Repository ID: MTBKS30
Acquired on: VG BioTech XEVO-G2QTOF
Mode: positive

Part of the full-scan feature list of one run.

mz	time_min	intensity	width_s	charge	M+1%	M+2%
109.100	7.50	1.4e2	2	-	-	-
121.064	7.50	1.3e2	3	-	-	-
224.167	7.51	3.0e2	6	-	-	-
182.959	7.51	2.3e2	2	-	-	-
148.060	7.51	1.6e2	1	-	-	-
534.345	7.51	1.3e2	2	-	-	-
449.227	7.51	1.5e2	2	-	-	-
135.079	7.51	1.4e2	6	-	-	-
520.253	7.51	1.3e2	4	-	-	-
438.270	7.51	1.3e2	2	-	-	-
110.019	7.52	2.2e2	9	-	-	-
406.284	7.52	1.3e2	2	-	-	-
158.006	7.52	3.3e2	2	-	-	-
441.303	7.52	2.9e2	4	-	-	-
153.131	7.52	1.3e2	2	-	-	-
453.259	7.53	5.3e2	5	-	-	-
112.519	7.53	1.9e2	4	-	-	-
186.956	7.53	1.3e2	10	-	-	-
488.301	7.53	3.0e2	3	1	37	-
454.272	7.54	2.1e2	3	-	-	-
433.236	7.56	2.4e2	5	-	-	-
151.036	7.56	1.2e2	5	-	-	-
469.250	7.57	3.7e2	4	-	-	-
479.255	7.57	2.4e2	3	-	-	-
327.129	7.57	2.4e2	5	-	-	-
554.247	7.57	2.1e2	6	-	-	-
480.264	7.57	2.0e2	6	-	-	-
311.198	7.57	1.4e2	4	-	-	-
486.283	7.58	3.6e2	2	-	-	-
469.263	7.58	2.8e2	4	-	-	-
560.340	7.58	2.5e2	4	-	-	-
514.317	7.58	2.4e2	4	-	-	-
487.265	7.58	1.8e2	7	-	-	-
507.205	7.58	1.5e2	6	-	-	-
267.167	7.59	3.3e2	7	-	-	-
533.310	7.59	2.5e2	5	-	-	-
265.159	7.59	2.4e2	6	-	-	-
531.316	7.59	2.2e2	3	-	-	-
479.275	7.59	1.8e2	5	-	-	-
307.115	7.59	1.4e2	7	-	-	-
532.319	7.59	5.4e2	6	-	-	-
435.242	7.59	2.3e2	4	-	-	-
139.990	7.59	2.3e2	6	-	-	-
553.237	7.60	5.4e2	6	-	-	-
451.251	7.60	5.0e2	5	-	-	-
251.203	7.60	1.7e2	6	-	-	-
185.153	7.60	1.4e2	5	-	-	-
467.251	7.60	1.4e2	2	-	-	-
533.330	7.60	1.2e2	3	-	-	-
532.310	7.61	8.0e2	6	-	-	-
90.507	7.61	2.3e2	5	-	-	-
295.228	7.61	1.8e2	2	-	-	-
195.991	7.61	1.3e2	2	-	-	-
188.954	7.61	1.2e2	6	-	-	-
158.961	7.61	4.9e2	5	-	-	-
184.984	7.61	4.1e2	3	-	-	-
306.619	7.61	1.9e2	8	-	-	-
560.350	7.61	1.7e2	3	-	-	-
405.276	7.61	1.7e2	2	-	-	-
718.376	7.61	1.5e2	2	-	-	-
130.007	7.62	3.3e2	2	-	-	-
224.162	7.62	2.6e2	2	-	-	-
111.518	7.62	2.2e2	3	-	-	-
223.987	7.62	1.3e2	6	-	-	-
190.953	7.62	1.3e2	4	-	-	-
479.261	7.62	4.6e2	5	-	-	-
111.521	7.62	3.0e2	15	-	-	-
142.122	7.62	2.0e2	6	-	-	-
1003.311	7.62	1.9e2	2	-	-	-
624.287	7.63	1.7e2	8	-	-	-
1003.565	7.63	3.8e2	2	2	68	-
1003.335	7.63	2.0e2	7	-	-	-
190.959	7.63	1.5e2	8	-	-	-
803.057	7.63	1.4e2	9	-	-	-
802.856	7.63	1.3e2	2	-	-	-
1003.292	7.64	1.3e2	2	-	-	-
275.200	7.65	1.6e2	5	-	-	-
186.977	7.65	1.3e2	4	-	-	-
311.199	7.66	8.0e2	5	-	-	-
454.259	7.66	2.4e2	6	-	-	-
1003.326	7.66	2.0e2	5	-	-	-
423.289	7.66	1.3e2	5	-	-	-
453.263	7.67	9.1e2	6	-	-	-
130.007	7.67	2.9e2	6	-	-	-
510.223	7.67	2.7e2	5	-	-	-
139.989	7.67	2.1e2	4	-	-	-
312.207	7.67	1.7e2	6	-	-	-
309.194	7.67	1.5e2	5	-	-	-
265.158	7.68	3.7e2	4	-	-	-
266.602	7.68	2.9e2	4	-	-	-
283.163	7.68	1.4e2	5	-	-	-
147.931	7.68	1.4e2	7	-	-	-
502.318	7.70	2.8e2	5	-	-	-
1003.580	7.70	2.3e2	5	2	69	-
121.063	7.70	2.0e2	6	-	-	-
532.330	7.70	1.7e2	3	-	-	-
163.041	7.70	1.6e2	5	-	-	-
511.223	7.70	1.6e2	5	-	-	-
486.291	7.70	1.2e2	6	-	-	-
169.975	7.71	1.6e2	5	-	-	-
